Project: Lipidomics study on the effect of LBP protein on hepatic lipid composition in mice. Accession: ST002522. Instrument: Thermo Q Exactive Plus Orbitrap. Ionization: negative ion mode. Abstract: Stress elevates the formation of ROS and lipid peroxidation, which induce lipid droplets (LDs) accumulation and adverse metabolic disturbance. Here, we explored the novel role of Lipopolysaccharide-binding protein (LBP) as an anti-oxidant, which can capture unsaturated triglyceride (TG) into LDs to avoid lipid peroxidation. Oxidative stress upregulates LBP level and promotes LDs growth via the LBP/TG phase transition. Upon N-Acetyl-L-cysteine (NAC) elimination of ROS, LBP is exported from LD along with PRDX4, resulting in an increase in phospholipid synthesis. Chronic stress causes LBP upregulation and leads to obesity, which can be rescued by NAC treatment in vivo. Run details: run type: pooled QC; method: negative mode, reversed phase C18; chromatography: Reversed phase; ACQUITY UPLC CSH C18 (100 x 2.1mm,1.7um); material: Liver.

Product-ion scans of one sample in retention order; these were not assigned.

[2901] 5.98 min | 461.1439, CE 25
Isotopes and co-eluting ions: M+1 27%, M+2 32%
+++, above 33% of base peak: 429.1546. +, below 8%: 78.8754,216.9121,301.2028,301.2425,301.6922.

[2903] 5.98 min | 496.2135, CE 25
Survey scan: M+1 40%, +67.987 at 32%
+++, above 33% of base peak: 99.9250,115.9198,144.9226,175.9409,301.2157,412.2309,440.2254,452.2244,483.2054,496.2147. ++, 8-33%: 110.9372,116.9278,219.0932,262.1266.

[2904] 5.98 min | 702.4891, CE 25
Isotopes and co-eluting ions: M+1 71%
+++, above 33% of base peak: 392.2014,702.4904. +, below 8%: 99.9250,168.0456,309.2782,437.0984,564.9085.

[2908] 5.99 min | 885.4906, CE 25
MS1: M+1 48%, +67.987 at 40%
+++, above 33% of base peak: 279.2329,327.2328,817.5032. ++, 8-33%: 283.2427. +, below 8%: 152.9948,301.2198.

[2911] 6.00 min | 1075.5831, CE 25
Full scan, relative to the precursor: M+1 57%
+++, above 33% of base peak: 115.9196,158.9750. ++, 8-33%: 301.2338. +, below 8%: 99.9246,100.9323,144.8971,171.7876,400.1425.

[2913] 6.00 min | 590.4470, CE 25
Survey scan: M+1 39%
+++, above 33% of base peak: 590.4467. +, below 8%: 230.0851,452.8059,464.0767,471.0290.

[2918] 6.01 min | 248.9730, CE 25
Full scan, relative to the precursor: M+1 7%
+++, above 33% of base peak: 248.9730. +, below 8%: 112.9846.

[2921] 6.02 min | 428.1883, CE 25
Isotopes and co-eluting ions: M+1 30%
+++, above 33% of base peak: 99.9248,115.9196,383.1893. ++, 8-33%: 100.9327,116.9277,144.9228,383.2397,392.2034. +, below 8%: 97.9538,144.8838,268.7356,301.2078,301.2408.

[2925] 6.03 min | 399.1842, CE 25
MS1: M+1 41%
+++, above 33% of base peak: 399.1845. ++, 8-33%: 115.9192,301.2077,367.1935. +, below 8%: 77.8971,301.2408.

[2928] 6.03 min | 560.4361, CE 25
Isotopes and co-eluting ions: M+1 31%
+++, above 33% of base peak: 560.4352. +, below 8%: 222.7507,247.7557,301.2159,525.1440.

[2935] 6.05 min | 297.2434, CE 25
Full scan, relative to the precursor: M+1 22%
+++, above 33% of base peak: 297.2430. +, below 8%: 92.9269.

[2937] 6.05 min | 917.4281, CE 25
+++, above 33% of base peak: 277.1799,278.1849,390.2391,608.4050,609.4080,698.4410,699.4388. ++, 8-33%: 144.8927,185.0004,205.1591,279.1879,389.2337,480.2726,527.5272,675.2265,807.9000.

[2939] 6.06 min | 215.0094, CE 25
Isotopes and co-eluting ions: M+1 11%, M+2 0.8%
+++, above 33% of base peak: 215.0093. +, below 8%: 214.9599,215.0484,215.0581,215.1275.

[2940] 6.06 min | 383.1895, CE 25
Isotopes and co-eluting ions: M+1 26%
+++, above 33% of base peak: 383.1894. ++, 8-33%: 116.9276. +, below 8%: 99.9247,115.9197,301.2368,339.1992,353.1777,371.1900.

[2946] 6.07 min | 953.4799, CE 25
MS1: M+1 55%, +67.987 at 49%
+++, above 33% of base peak: 279.2330,327.2330,817.5044. ++, 8-33%: 227.2381,283.2421,301.2245,303.2336,915.5983,917.6005. +, below 8%: 152.9951,158.8242,493.3733,697.4410,817.3320.

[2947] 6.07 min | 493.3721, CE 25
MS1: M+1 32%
+++, above 33% of base peak: 493.3719. +, below 8%: 91.0517,129.0463,226.8058,301.2065,301.2376.

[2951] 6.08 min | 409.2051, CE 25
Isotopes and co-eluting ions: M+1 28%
+++, above 33% of base peak: 409.2051. ++, 8-33%: 116.9275. +, below 8%: 99.9249,115.9197,196.0159,301.2267,365.2135,379.1961,397.2057.

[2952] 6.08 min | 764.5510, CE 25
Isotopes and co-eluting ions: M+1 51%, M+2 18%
+++, above 33% of base peak: 764.5505. +, below 8%: 84.9492,84.9556,191.1316,301.2203.

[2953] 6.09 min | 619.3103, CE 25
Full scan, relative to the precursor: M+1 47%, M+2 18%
+++, above 33% of base peak: 115.9196,158.9746. +, below 8%: 100.9325,241.0878.

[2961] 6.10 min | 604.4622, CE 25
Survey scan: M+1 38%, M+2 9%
+++, above 33% of base peak: 604.4617. +, below 8%: 151.1107,350.2368,392.2474.

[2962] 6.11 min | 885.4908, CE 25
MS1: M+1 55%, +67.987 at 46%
+++, above 33% of base peak: 279.2327,303.2324,327.2330,817.5026. ++, 8-33%: 283.2435. +, below 8%: 89.9184,128.8456,152.9953,259.2423,301.2353,384.7351,643.8541,753.8450,819.6108.

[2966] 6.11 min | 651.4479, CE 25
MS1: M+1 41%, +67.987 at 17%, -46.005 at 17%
+++, above 33% of base peak: 144.8853,255.2327,301.2260. ++, 8-33%: 135.9272,147.8661,151.8389.

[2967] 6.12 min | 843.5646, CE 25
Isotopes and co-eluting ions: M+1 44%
+++, above 33% of base peak: 303.2325,319.2272,320.2313,329.2470,783.5364. ++, 8-33%: 100.8875,110.9309,144.8883,224.1059,255.2330,256.2362,301.2135,304.2346,305.2468,327.2341,447.2365.

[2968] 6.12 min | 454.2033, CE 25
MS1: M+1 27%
+++, above 33% of base peak: 99.9247,115.9198,301.2327,409.2032. ++, 8-33%: 149.9472,301.1980,319.3199.

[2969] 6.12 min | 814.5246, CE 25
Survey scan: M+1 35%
+++, above 33% of base peak: 283.2664,293.2113,754.4997,814.5158. ++, 8-33%: 213.0608,216.1281,301.2066.

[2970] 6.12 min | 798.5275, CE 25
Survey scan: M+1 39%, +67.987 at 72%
+++, above 33% of base peak: 281.2479,337.2370,798.5353. ++, 8-33%: 115.9198,121.9247,139.1226,225.1349,301.2220,335.2226,512.4484,753.3327.

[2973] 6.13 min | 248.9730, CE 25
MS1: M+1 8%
+++, above 33% of base peak: 248.9729. +, below 8%: 112.9846,154.9729.

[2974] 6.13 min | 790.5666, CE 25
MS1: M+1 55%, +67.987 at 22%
+++, above 33% of base peak: 790.5665. +, below 8%: 87.8398,170.9764,197.6368,227.3288.

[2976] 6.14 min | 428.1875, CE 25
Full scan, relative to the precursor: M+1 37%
+++, above 33% of base peak: 99.9248,115.9197,144.9225,383.1907. ++, 8-33%: 107.0148,116.9283,157.9427,230.1280,342.2419,350.2361.

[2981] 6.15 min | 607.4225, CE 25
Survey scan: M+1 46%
+++, above 33% of base peak: 106.1352,461.5485,510.4944.

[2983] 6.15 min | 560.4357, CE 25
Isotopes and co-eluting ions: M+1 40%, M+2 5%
+++, above 33% of base peak: 560.4358. +, below 8%: 140.1057,229.0338,244.1739,301.2302,401.4231,517.7595.

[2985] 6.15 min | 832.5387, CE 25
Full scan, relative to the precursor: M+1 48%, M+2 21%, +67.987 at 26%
+++, above 33% of base peak: 764.5504. +, below 8%: 84.9491.

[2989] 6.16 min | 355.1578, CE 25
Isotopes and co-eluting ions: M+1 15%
+++, above 33% of base peak: 355.1581. ++, 8-33%: 99.9246,116.9277. +, below 8%: 80.0876,114.9229,115.9195,227.0384,248.8062,301.2245,325.1457,343.1576,351.1223.

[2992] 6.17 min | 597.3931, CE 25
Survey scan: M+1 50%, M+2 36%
+++, above 33% of base peak: 110.9439,239.8858,301.2299,526.2942.

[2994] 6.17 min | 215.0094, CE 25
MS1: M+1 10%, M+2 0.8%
+++, above 33% of base peak: 215.0092. +, below 8%: 214.9599,215.0481,215.0575,215.1280.

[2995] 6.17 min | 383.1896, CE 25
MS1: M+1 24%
+++, above 33% of base peak: 383.1893. ++, 8-33%: 116.9275. +, below 8%: 99.9246,100.9324,115.9195,168.0531,301.2220,339.1968,353.1788,371.1901.

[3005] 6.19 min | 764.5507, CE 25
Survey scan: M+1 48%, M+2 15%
+++, above 33% of base peak: 764.5502. +, below 8%: 84.9492,84.9556,191.1312,191.1530.

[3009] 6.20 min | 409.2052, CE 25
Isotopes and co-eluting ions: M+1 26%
+++, above 33% of base peak: 409.2049. ++, 8-33%: 99.9247,116.9275,227.2396. +, below 8%: 115.9202,301.2061,301.2421.

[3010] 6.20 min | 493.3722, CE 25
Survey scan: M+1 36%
+++, above 33% of base peak: 493.3718. +, below 8%: 108.0694,165.9408,226.7965,301.2271.

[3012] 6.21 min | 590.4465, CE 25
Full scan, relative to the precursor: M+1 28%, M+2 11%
+++, above 33% of base peak: 590.4471. +, below 8%: 135.8986,243.8303,301.2089,449.0150,526.3986.

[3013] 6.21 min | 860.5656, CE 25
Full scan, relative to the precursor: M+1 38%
+++, above 33% of base peak: 800.5450. ++, 8-33%: 76.0748,126.9037,152.1307,255.2321,277.1222,301.2312,337.2373,480.3115,777.4384.

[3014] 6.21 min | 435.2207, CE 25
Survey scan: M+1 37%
+++, above 33% of base peak: 435.2207. ++, 8-33%: 99.9246,115.9194,116.9275. +, below 8%: 144.8945,285.9923,323.7542,388.0745,431.1879.

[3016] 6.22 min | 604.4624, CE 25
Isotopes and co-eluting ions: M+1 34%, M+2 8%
+++, above 33% of base peak: 604.4621. +, below 8%: 151.1113,301.2325,350.2367,392.2491.

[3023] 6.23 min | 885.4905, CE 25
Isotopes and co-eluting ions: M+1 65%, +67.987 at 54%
+++, above 33% of base peak: 279.2321,303.2327,327.2330,817.5071. ++, 8-33%: 115.9197,194.9862,283.2433,301.2242,779.3925.

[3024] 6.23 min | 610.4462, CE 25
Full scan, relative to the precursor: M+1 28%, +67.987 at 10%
+++, above 33% of base peak: 550.4255. +, below 8%: 110.9372,225.9041,230.7694,277.9052.

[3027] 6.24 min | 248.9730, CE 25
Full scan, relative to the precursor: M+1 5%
+++, above 33% of base peak: 248.9729. +, below 8%: 112.9846,154.9728.

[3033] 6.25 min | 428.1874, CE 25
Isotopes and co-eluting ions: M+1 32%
+++, above 33% of base peak: 99.9246,115.9198,301.2141,383.1888. ++, 8-33%: 116.9276,144.9225,310.1848,314.7000,358.6585.

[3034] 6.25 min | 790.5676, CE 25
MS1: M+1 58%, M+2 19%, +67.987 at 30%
+++, above 33% of base peak: 790.5671. ++, 8-33%: 301.2315. +, below 8%: 105.8637,110.9390,302.8456,462.7657,553.3967,666.0323.

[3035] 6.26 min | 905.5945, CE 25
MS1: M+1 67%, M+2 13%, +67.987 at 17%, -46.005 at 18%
+++, above 33% of base peak: 277.1226. ++, 8-33%: 146.0814,301.2302. +, below 8%: 117.9392,154.0849,158.9768,210.8692,217.1186,259.1104,277.0880,277.1485,414.4251,598.4869,599.4670,658.4935,742.9454,859.5859.

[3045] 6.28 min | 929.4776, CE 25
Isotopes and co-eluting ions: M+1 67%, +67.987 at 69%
+++, above 33% of base peak: 279.2335,303.2328,793.5030. +, below 8%: 189.9040,520.5635.

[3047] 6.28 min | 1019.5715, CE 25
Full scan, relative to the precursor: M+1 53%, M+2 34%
+++, above 33% of base peak: 115.9197,158.9746. +, below 8%: 119.0562,163.1091,207.2519,361.3492,387.1266.

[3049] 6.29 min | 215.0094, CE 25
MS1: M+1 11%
+++, above 33% of base peak: 215.0093. +, below 8%: 214.9599,215.0480,215.0573,215.1276.

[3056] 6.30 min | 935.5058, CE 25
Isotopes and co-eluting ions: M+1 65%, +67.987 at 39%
+++, above 33% of base peak: 327.2324,329.2488,867.5166. ++, 8-33%: 112.9847,229.2627,283.2433,285.2581. +, below 8%: 129.8520,301.2371,383.4159,398.4490,483.8613.

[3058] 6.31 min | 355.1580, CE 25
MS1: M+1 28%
+++, above 33% of base peak: 355.1579. ++, 8-33%: 116.9275. +, below 8%: 99.9244,100.9323,115.9197,168.0574,313.3590.

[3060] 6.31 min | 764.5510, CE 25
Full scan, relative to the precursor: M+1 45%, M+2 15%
+++, above 33% of base peak: 764.5504. +, below 8%: 84.9491,84.9554,191.1322,301.1989,301.2326.

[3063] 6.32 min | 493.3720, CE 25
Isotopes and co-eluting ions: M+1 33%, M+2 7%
+++, above 33% of base peak: 493.3718. +, below 8%: 79.9437,127.0478,157.0138,254.0001,301.2241,314.1285,393.3892,425.3393,447.2336.

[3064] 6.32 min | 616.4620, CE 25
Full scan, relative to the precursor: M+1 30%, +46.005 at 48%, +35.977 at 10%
+++, above 33% of base peak: 350.2369,616.4621. +, below 8%: 301.2256.

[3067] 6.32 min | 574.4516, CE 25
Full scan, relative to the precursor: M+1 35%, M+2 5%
+++, above 33% of base peak: 574.4512. +, below 8%: 301.2098.

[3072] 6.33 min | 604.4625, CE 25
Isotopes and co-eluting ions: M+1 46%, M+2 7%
+++, above 33% of base peak: 604.4619. +, below 8%: 111.9093,151.1121,180.0700,209.7851,210.0761,222.0637,269.9058,350.2374.

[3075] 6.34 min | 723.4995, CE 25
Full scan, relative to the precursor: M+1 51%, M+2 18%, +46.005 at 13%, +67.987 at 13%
+++, above 33% of base peak: 115.9197,158.9745. +, below 8%: 75.9801,100.9324,393.0221.
